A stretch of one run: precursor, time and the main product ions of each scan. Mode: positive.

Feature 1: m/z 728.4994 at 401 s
728.4990	100
685.4351	1
698.4698	1
686.4373	1
117.0600	1
194.9813	1

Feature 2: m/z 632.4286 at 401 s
632.4288	100
603.4070	22
603.9077	11
604.4103	2
629.7397	1
157.0965	1
630.0748	1
604.9128	1
629.4065	1
611.4073	1
630.4100	1

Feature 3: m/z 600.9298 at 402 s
582.3812	100
582.8862	54
157.0965	30
583.3829	21
519.2580	19
598.3965	19
598.8946	16
598.3353	10
583.8808	9
99.0459	9
429.2758	8
580.7057	7
487.3192	7

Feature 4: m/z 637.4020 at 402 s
603.4069	100
603.9083	70
633.9338	31
604.4100	30
634.4327	14
604.9106	10
635.0831	8
633.4313	8
634.7515	6
635.4109	3
605.4164	3
632.9368	3
634.9323	2
634.0694	1
635.7482	1
602.3918	1
615.0618	1

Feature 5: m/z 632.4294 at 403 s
632.4286	100
603.4065	5
603.9082	3
629.4057	1
611.4030	1
629.7443	1
157.0961	1
611.9064	1
604.4099	1

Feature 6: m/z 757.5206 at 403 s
757.5202	100
728.4993	18
729.0015	10
729.5032	4
727.9918	2
727.4877	1
730.0004	1
754.4738	1
632.4278	1
175.1097	1
117.0587	1
720.4874	1
603.4097	1
344.1709	1
720.9902	1
754.1285	1

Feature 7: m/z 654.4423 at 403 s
654.4426	100
244.1106	2
651.4069	1
157.0959	1
519.2574	1
633.4239	1
214.9456	1
440.2410	1
630.0731	1
651.7381	1
652.0761	1
643.4132	1
629.7429	1
634.7541	1
650.9417	1
634.4183	1
310.2001	1
228.9687	1

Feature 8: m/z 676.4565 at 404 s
676.4563	100
632.4294	47
632.9307	34
633.4309	14
673.7713	13
673.4354	12
674.1048	8
603.4067	5
674.4429	4
633.9354	4
603.9116	3
604.4086	3
674.3915	2
674.7656	2
648.4423	2
659.0975	2
643.4189	1
659.4442	1
648.9359	1
658.7661	1
214.9455	1
537.4801	1
634.4381	1
655.4355	1
672.9120	1
655.9296	1
673.9008	1
228.9639	1

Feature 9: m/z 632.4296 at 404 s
632.4292	100
629.7410	1
603.4055	1
629.4062	1
611.4064	1
611.9056	1
603.9081	1

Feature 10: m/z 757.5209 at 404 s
757.5213	100
728.5021	5
729.0018	3
727.4904	1
754.4694	1
727.9912	1
632.4248	1
729.5056	1
413.2578	1
632.9301	1
117.0606	1

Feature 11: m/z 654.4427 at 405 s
654.4418	100
244.1108	2
519.2590	1
643.4190	1
157.0962	1
633.4155	1
629.7416	1
643.9203	1
310.1989	1
652.4081	1
651.4025	1
635.0835	1
629.4137	1
635.4143	1
228.9659	1
634.7420	1
214.9447	1

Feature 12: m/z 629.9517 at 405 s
611.4054	100
626.9313	78
157.0963	73
626.4274	67
611.9090	56
627.4292	37
612.4061	20
605.7313	17
429.2765	16
99.0464	15
215.1448	14
603.4080	12
177.0927	12
627.9337	12
115.0456	10

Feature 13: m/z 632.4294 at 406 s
632.4289	100
611.4047	1
629.7403	1
629.4075	1
611.9072	1
157.0960	1

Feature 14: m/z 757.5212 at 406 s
757.5208	100
728.4998	1
727.9932	1
727.4911	1
729.0024	1
632.4283	1
413.2590	1
632.9314	1
754.4670	1
117.0595	1
175.1089	1

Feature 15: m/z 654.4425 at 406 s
654.4418	100
643.4221	2
244.1111	2
519.2578	2
643.9222	2
629.7364	1
157.0963	1
629.4042	1
651.4122	1
633.4236	1
630.0823	1
652.4149	1
634.7502	1
228.9622	1
651.7443	1
214.9475	1
440.2435	1

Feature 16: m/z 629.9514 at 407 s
611.4049	100
611.9053	75
626.9284	68
157.0964	64
626.4289	48
627.4294	25
612.4086	25
99.0462	19
371.2323	17
605.7313	15
429.2742	14
215.1429	14
605.3979	12

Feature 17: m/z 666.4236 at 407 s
632.4288	100
632.9309	75
633.4324	33
633.9340	11
634.4343	3
662.9560	3
663.4466	2
663.7708	1
664.4368	1

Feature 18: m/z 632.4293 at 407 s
632.4291	100
611.4063	1
611.9086	1

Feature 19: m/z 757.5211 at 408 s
757.5207	100
727.4899	1
117.0594	1
728.4995	1
632.4267	1

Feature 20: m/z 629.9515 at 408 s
611.4063	100
611.9085	66
157.0961	64
626.9303	38
626.4304	32
612.4083	22
215.1438	18
371.2319	15
605.3963	15
429.2759	13
627.4351	13
99.0456	13
115.0436	12
177.0942	11
158.1000	10
353.2210	10

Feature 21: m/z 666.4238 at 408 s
632.4288	100
632.9305	75
633.4317	35
633.9330	11
662.9540	11
663.4488	6
634.4336	3
664.1046	3
663.7640	3
662.4522	2
663.9642	1
664.4464	1
519.2581	1

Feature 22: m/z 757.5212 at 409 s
757.5206	100
727.4906	1
117.0603	1
727.9900	1
175.1086	1

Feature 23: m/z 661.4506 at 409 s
661.4503	100
632.4289	19
632.9301	10
633.4320	3
659.1022	1
658.7663	1
157.0960	1
633.9335	1
659.4325	1

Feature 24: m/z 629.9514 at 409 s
611.4071	100
611.9052	61
157.0952	60
99.0457	24
612.4060	17
626.9258	15
215.1447	14
371.2296	13
628.3682	11

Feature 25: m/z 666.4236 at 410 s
632.4286	100
632.9302	72
662.9543	37
633.4318	34
663.4502	16
633.9334	12
662.4556	10
663.7663	7
664.1038	4
634.4338	3
663.9561	3
664.4398	3
661.9569	3
631.4207	1
519.2578	1

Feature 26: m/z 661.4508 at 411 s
661.4504	100
632.4286	5
632.9304	3
640.4275	1
658.7709	1
157.0960	1
659.1028	1
633.4276	1

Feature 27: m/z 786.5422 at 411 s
786.5412	100
757.5209	21
758.0231	15
758.5233	5
756.5105	3
757.0151	2
661.4507	1
759.0290	1
783.1496	1
761.5049	1
661.9524	1
175.1093	1
726.8226	1
749.4995	1
705.4746	1
761.1761	1
760.8372	1
782.8169	1
727.1520	1
750.0046	1

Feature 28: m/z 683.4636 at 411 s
683.4637	100
663.4326	2
664.0981	1
663.7683	1
421.1274	1
680.4218	1
672.4407	1
214.9477	1
659.4302	1
157.0978	1
680.6600	1

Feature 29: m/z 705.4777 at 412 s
705.4774	100
661.4495	56
661.9525	40
662.4527	19
632.9293	7
632.4297	7
662.9547	5
703.1281	5
702.7920	4
633.4373	4
703.4570	3
677.4630	3
678.4575	3
702.4509	2
672.4474	2
683.7830	2
162.0519	2
702.1113	2
677.9604	2
703.8074	2
428.2123	1
228.9627	1
702.9360	1
683.4478	1
684.4506	1
679.4579	1
663.4421	1
663.7764	1

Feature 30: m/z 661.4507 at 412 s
661.4507	100
632.4305	1

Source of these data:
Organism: Paenibacillus
Mass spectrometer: impact HD
Preparation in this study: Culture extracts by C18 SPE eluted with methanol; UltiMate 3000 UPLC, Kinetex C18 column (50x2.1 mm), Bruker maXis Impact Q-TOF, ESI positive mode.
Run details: time: 48 h; medium: BHI; material: bacterial culture extract
Data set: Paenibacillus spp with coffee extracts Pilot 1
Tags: Paenibacillus, Coffee
